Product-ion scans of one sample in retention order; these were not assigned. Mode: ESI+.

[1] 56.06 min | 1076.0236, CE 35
(433.6168 38)|(942.5648 100)|(1057.8574 44)

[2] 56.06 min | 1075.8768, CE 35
(471.5741 100)|(633.0855 30)|(853.9358 68)

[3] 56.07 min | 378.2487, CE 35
(108.8564 6)|(111.1362 13)|(124.8403 8)|(153.0325 5)|(155.0037 21)|(174.9307 20)|(225.2145 7)|(237.1112 6)|(243.0856 5)|(257.7741 5)|(269.1062 10)|(286.2819 6)|(288.7321 11)|(301.2113 7)|(329.0446 11)|(336.3904 14)|(342.0065 6)|(343.1311 40)|(348.0338 12)|(351.1420 10)|(360.2245 36)|(361.1353 100)|(369.1050 10)

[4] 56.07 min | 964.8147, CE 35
(742.3416 5)|(765.0480 9)|(821.1476 9)|(836.1755 9)|(859.2540 27)|(898.6673 100)|(918.7130 17)|(925.9926 40)

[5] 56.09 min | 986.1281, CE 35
(792.2635 74)|(948.4431 100)|(958.6392 69)|(967.7700 74)

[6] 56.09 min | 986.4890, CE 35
(442.6802 4)|(749.1749 25)|(783.0648 7)|(805.8154 23)|(820.1727 9)|(870.0558 25)|(898.9880 25)|(900.5664 6)|(922.8070 6)|(959.6980 100)|(968.1523 32)|(969.1659 45)|(970.6481 17)|(973.1495 10)

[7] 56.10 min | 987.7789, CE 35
(755.0525 96)|(918.6725 100)|(960.6693 65)|(972.9717 86)

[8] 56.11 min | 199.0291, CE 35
(68.9845 5)|(83.0197 37)|(86.9489 7)|(92.9094 19)|(94.0069 7)|(95.1230 10)|(98.1124 20)|(107.0060 9)|(121.0078 21)|(122.9304 9)|(124.9517 11)|(125.9947 6)|(127.9202 23)|(137.0479 15)|(138.9666 8)|(140.9313 7)|(152.9896 10)|(154.0232 5)|(155.1140 6)|(180.9614 100)

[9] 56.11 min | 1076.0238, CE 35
(542.0250 97)|(904.6473 47)|(1047.3345 100)

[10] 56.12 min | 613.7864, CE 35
(353.3664 26)|(556.0733 22)|(576.4178 100)|(594.8256 71)|(596.8184 21)

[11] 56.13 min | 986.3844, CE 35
(262.8655 81)|(951.2242 100)

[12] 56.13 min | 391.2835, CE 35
(121.0733 18)|(149.0555 100)|(150.0710 33)|(168.0541 45)|(169.0258 27)|(183.0563 5)|(197.8266 8)|(216.2028 9)|(217.1902 6)|(221.0762 6)|(226.9856 6)|(235.1889 10)|(241.0995 34)|(242.0629 19)|(243.0336 9)|(251.2554 11)|(256.7497 14)|(278.1505 6)|(279.1689 33)|(279.9289 30)|(283.1357 8)|(290.3335 6)|(291.3558 10)|(324.9028 18)|(343.0391 35)|(346.0862 14)|(356.9316 66)|(361.1711 18)|(374.3096 73)|(375.0511 24)

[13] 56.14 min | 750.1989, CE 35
(463.2671 100)

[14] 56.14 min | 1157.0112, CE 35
(898.6556 36)|(899.2983 100)

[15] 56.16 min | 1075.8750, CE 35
(1021.7473 100)|(1056.7988 64)

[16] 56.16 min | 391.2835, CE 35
(149.8454 100)|(150.9784 34)|(155.0679 60)|(168.0042 31)|(175.1065 9)|(207.1893 14)|(254.9577 6)|(261.7173 32)|(278.9902 92)|(280.2004 50)|(287.1501 25)|(306.0378 11)|(308.2469 11)|(325.1535 11)|(357.2077 18)|(361.2188 23)|(374.2991 47)

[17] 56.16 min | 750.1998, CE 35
(204.9914 100)|(413.2831 43)|(662.6421 61)

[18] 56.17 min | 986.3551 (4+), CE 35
(973.9158 4)|(1236.2151 6)|(1738.5216 5)|(1792.3864 5)|(1856.4691 5)|(1864.0680 9)|(1880.6688 18)|(1884.8489 10)|(1899.3689 6)|(1910.7585 6)|(1928.2123 100)|(1929.1146 18)|(1934.2913 5)|(1938.1100 10)|(1947.0035 5)|(1952.9589 16)|(1954.1586 24)|(1955.4015 49)|(1965.5085 24)|(1969.2102 6)|(1970.8231 18)|(1974.2543 7)|(1976.0392 29)|(1977.0896 5)|(1978.1036 9)|(1980.3341 5)|(1982.7976 10)|(1983.6656 14)|(1985.5070 6)|(1986.5182 11)|(1988.9396 18)|(1990.0814 45)|(1992.5172 38)|(1994.0707 6)|(1996.1949 14)|(1997.3801 12)

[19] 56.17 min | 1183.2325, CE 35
(320.6859 38)|(386.9129 100)|(468.0307 49)

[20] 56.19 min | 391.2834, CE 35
(114.0371 9)|(127.0474 7)|(144.9543 13)|(148.9951 58)|(149.9938 22)|(167.0262 27)|(177.1907 8)|(183.0561 5)|(188.8918 5)|(191.7927 6)|(223.0867 8)|(249.0652 16)|(260.9305 9)|(263.2540 16)|(272.9029 8)|(279.0367 100)|(279.9795 30)|(317.9407 16)|(325.0513 14)|(332.8293 19)|(343.1363 6)|(357.0102 8)|(374.1678 44)|(375.2043 12)

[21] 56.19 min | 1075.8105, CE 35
(816.7970 100)|(1016.4592 100)

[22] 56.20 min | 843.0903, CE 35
(820.0395 41)|(825.2762 100)

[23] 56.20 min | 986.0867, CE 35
(441.4025 58)|(735.6247 38)|(876.2261 67)|(932.9252 86)|(965.7781 100)

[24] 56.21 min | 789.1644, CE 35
(399.2288 60)|(567.7394 35)|(577.3746 39)|(579.3587 17)|(597.3454 28)|(700.6732 100)|(725.7980 65)|(730.6768 67)|(736.9591 54)|(752.8592 20)

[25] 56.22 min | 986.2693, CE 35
(617.1672 19)|(736.4824 94)|(737.6083 13)|(837.6830 30)|(870.7623 100)|(878.2032 34)

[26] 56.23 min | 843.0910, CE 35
(789.3423 50)|(833.4161 100)|(835.0648 23)

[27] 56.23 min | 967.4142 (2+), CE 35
(1820.5468 5)|(1841.7142 24)|(1854.6246 5)|(1867.0847 4)|(1874.3710 9)|(1892.3405 4)|(1893.4960 4)|(1910.4607 11)|(1912.4581 52)|(1916.5060 30)|(1919.7449 11)|(1927.1687 5)|(1927.8297 8)|(1929.6252 8)|(1930.3690 100)

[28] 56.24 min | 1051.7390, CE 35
(521.2979 45)|(987.1343 100)

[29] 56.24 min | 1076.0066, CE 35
(781.6943 81)|(825.9429 100)

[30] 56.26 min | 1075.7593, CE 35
(1027.7548 100)|(1071.0667 59)

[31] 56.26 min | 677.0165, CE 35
(188.2226 44)|(615.6646 42)|(645.6508 100)

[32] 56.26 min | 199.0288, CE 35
(80.8838 13)|(82.9426 18)|(84.0461 6)|(93.0549 10)|(94.9430 12)|(97.9913 8)|(98.9676 4)|(101.0777 4)|(106.8986 7)|(108.9793 7)|(110.9097 7)|(121.0085 27)|(125.0728 5)|(126.1167 5)|(141.0748 8)|(153.1568 10)|(155.8173 4)|(156.8864 9)|(157.9707 100)|(163.1232 23)|(180.9496 50)

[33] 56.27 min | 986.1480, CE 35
(695.8510 9)|(769.8969 100)|(813.7471 44)

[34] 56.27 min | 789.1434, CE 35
(743.0090 22)|(771.4664 100)

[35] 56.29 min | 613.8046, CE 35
(269.1558 84)|(353.0862 78)|(445.0103 62)|(455.1759 84)|(492.7729 90)|(596.2238 100)

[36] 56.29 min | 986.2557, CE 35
(671.5663 100)

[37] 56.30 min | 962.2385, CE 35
(389.8321 44)|(429.4555 56)|(788.2641 59)|(833.9408 100)|(888.7503 49)

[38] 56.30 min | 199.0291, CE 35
(83.0090 18)|(95.9465 6)|(96.9118 20)|(97.9668 6)|(99.0551 14)|(100.1257 5)|(106.9932 5)|(108.0953 9)|(110.0497 5)|(111.0177 14)|(121.0983 15)|(128.1450 9)|(128.8877 10)|(157.9718 100)|(163.1604 15)|(180.9562 40)

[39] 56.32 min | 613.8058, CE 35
(363.6357 41)|(596.2198 100)

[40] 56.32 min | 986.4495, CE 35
(566.7268 100)|(898.7987 99)

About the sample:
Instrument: LTQ-FT (Thermo Fisher Scientific)
This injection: blank injection
Dataset: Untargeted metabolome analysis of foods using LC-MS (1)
